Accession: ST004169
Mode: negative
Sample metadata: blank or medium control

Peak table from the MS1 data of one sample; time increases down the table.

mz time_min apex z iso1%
133.086 18.21 4.5e4 - -
210.004 18.21 4.3e4 - -
323.042 18.21 4.0e4 - -
270.026 18.21 3.6e4 - -
196.096 18.21 2.7e4 - -
132.055 18.25 1.7e5 - -
122.034 18.25 1.6e5 - -
148.050 18.25 1.5e5 - -
163.061 18.25 9.0e4 - -
133.051 18.25 6.2e4 - -
133.014 18.25 6.1e4 - -
152.045 18.25 5.0e4 - -
120.019 18.25 4.8e4 - -
130.040 18.25 4.2e4 - -
249.052 18.25 3.9e4 - -
166.060 18.25 3.9e4 - -
185.028 18.25 3.8e4 - -
160.998 18.25 3.7e4 - -
384.058 18.25 3.4e4 - -
129.018 18.28 4.3e4 - -
195.138 18.31 4.2e4 - -
211.096 18.31 4.0e4 - -
184.960 18.31 3.8e4 - -
140.045 18.31 3.6e4 - -
193.014 18.31 3.4e4 - -
222.041 18.35 1.3e5 - -
150.000 18.35 1.1e5 - -
160.060 18.35 4.7e4 - -
184.014 18.38 3.9e4 - -
138.981 18.38 3.8e4 - -
137.011 18.42 1.3e5 - -
150.066 18.42 4.7e4 - -
77.013 18.42 3.3e4 - -
167.008 18.45 3.2e4 - -
215.128 18.45 3.1e4 - -
299.042 18.45 3.0e4 - -
175.061 18.49 4.7e4 - -
262.906 18.49 4.6e4 - -
138.939 18.49 3.9e4 - -
294.910 18.49 3.3e4 - -
145.060 18.49 3.2e4 - -
136.050 18.52 9.4e4 - -
107.024 18.52 7.3e4 - -
149.045 18.52 5.7e4 - -
133.050 18.52 4.8e4 - -
111.007 18.52 4.5e4 - -
229.143 18.52 4.2e4 - -
238.047 18.52 3.7e4 - -
82.040 18.56 4.3e4 - -
152.993 18.56 2.8e4 - -
222.914 18.60 7.4e4 - -
196.934 18.60 4.2e4 - -
241.180 18.60 3.5e4 - -
204.988 18.60 3.3e4 - -
125.002 18.63 5.1e4 - -
91.049 18.63 4.3e4 - -
117.067 18.63 4.0e4 - -
227.031 18.63 3.9e4 - -
141.029 18.63 3.6e4 - -
183.003 18.63 3.2e4 - -
150.000 18.67 9.1e4 - -
181.035 18.67 7.7e4 - -
172.096 18.67 5.1e4 - -
186.157 18.67 4.1e4 - -
312.010 18.67 3.8e4 - -
139.038 18.67 3.2e4 - -
185.028 18.67 3.2e4 - -
227.164 18.74 3.8e4 - -
269.042 18.74 3.2e4 - -
272.032 18.74 2.9e4 - -
104.034 18.77 5.0e4 - -
204.015 18.77 4.4e4 - -
327.231 18.77 4.4e4 - -
123.007 18.77 3.7e4 - -
89.042 18.77 3.4e4 - -
237.090 18.81 3.4e4 - -
115.050 18.81 3.2e4 - -
124.002 18.84 4.2e4 - -
294.037 18.84 3.0e4 - -
88.987 18.84 2.8e4 - -
180.058 18.84 2.7e4 - -
137.011 18.88 1.2e5 - -
255.123 18.88 5.2e4 - -
262.906 18.88 4.0e4 - -
164.070 18.88 3.2e4 - -
198.041 18.88 3.0e4 - -
149.008 18.91 4.4e4 - -
177.004 18.91 4.2e4 - -
223.027 18.91 3.9e4 - -
184.060 18.91 3.8e4 - -
248.079 18.91 3.3e4 - -
138.055 18.91 3.0e4 - -
91.030 18.98 1.0e5 - -
215.128 18.98 3.6e4 - -
241.143 18.98 3.5e4 - -
196.096 18.98 3.3e4 - -
150.000 19.02 9.7e4 - -
134.984 19.02 4.5e4 - -
115.002 19.02 4.3e4 - -
110.071 19.02 3.3e4 - -
329.923 19.02 3.1e4 - -
156.006 19.02 3.0e4 - -
160.998 19.02 2.9e4 - -
150.000 19.05 9.9e4 - -
193.014 19.05 3.3e4 - -
208.097 19.05 3.1e4 - -
136.008 19.09 8.3e4 - -
136.009 19.09 7.2e4 - -
354.877 19.09 5.9e4 - -
187.133 19.09 3.8e4 - -
123.044 19.09 2.8e4 - -
358.836 19.12 3.3e4 - -
220.010 19.12 3.2e4 - -
255.195 19.12 3.0e4 - -
76.969 19.16 4.8e4 - -
142.086 19.16 4.0e4 - -
160.075 19.16 3.5e4 - -
227.164 19.19 5.3e4 - -
123.945 19.19 3.5e4 - -
112.022 19.19 3.5e4 - -
258.881 19.19 3.4e4 - -
294.910 19.19 3.2e4 - -
92.020 19.19 2.4e4 - -
107.035 19.23 1.5e5 - -
132.055 19.23 1.3e5 - -
150.066 19.23 5.3e4 - -
125.002 19.23 4.7e4 - -
253.216 19.23 4.0e4 - -
173.009 19.23 4.0e4 - -
211.096 19.23 3.9e4 - -
133.039 19.23 3.8e4 - -
107.024 19.26 5.3e4 - -
140.045 19.26 4.7e4 - -
147.029 19.26 4.3e4 - -
126.029 19.26 3.5e4 - -
120.019 19.26 3.2e4 - -
163.039 19.26 3.1e4 - -
124.002 19.30 5.1e4 - -
234.157 19.30 3.7e4 - -
135.055 19.30 3.4e4 - -
208.015 19.30 3.0e4 - -
210.004 19.30 2.8e4 - -
248.079 19.33 4.1e4 - -
168.040 19.33 3.7e4 - -
243.999 19.33 3.6e4 - -
196.934 19.33 3.5e4 - -
172.096 19.37 4.7e4 - -
115.050 19.37 3.6e4 - -
327.232 19.37 3.5e4 - -
197.030 19.37 3.5e4 - -
110.071 19.37 3.1e4 - -
184.060 19.40 3.1e4 - -
262.906 19.44 3.4e4 - -
215.128 19.44 3.1e4 - -
196.046 19.47 4.1e4 - -
256.901 19.47 2.6e4 - -
116.981 19.51 3.6e4 - -
138.055 19.54 4.2e4 - -
242.175 19.54 3.8e4 - -
229.047 19.54 3.0e4 - -
312.010 19.54 3.0e4 - -
152.970 19.54 2.9e4 - -
296.881 19.58 7.4e4 - -
240.015 19.58 3.8e4 - -
91.049 19.61 3.0e4 - -
91.030 19.65 8.2e4 - -
160.060 19.65 3.8e4 - -
185.028 19.65 3.7e4 - -
169.049 19.65 3.6e4 - -
166.992 19.65 3.4e4 - -
76.990 19.65 3.1e4 - -
92.020 19.65 2.7e4 - -
173.009 19.69 3.4e4 - -
367.032 19.69 3.2e4 - -
265.147 19.69 3.1e4 - -
120.019 19.69 3.1e4 - -
178.024 19.69 2.8e4 - -
323.042 19.69 2.3e4 - -
184.014 19.72 3.2e4 - -
180.058 19.72 3.1e4 - -
103.997 19.76 3.6e4 - -
196.934 19.76 3.5e4 - -
142.086 19.76 3.5e4 - -
188.953 19.76 3.3e4 - -
231.015 19.79 3.7e4 - -
199.060 19.79 3.6e4 - -
250.047 19.79 3.5e4 - -
392.862 19.79 3.1e4 - -
271.227 19.79 2.9e4 - -
178.933 19.79 2.7e4 - -
168.960 19.83 3.9e4 - -
104.999 19.83 2.8e4 - -
148.060 19.83 2.2e4 - -
101.006 19.86 4.5e4 - -
184.960 19.86 3.2e4 - -
91.030 19.90 9.7e4 - -
208.044 19.90 3.1e4 - -
241.143 19.90 2.9e4 - -
75.993 19.90 2.9e4 - -
94.028 19.93 4.9e4 - -
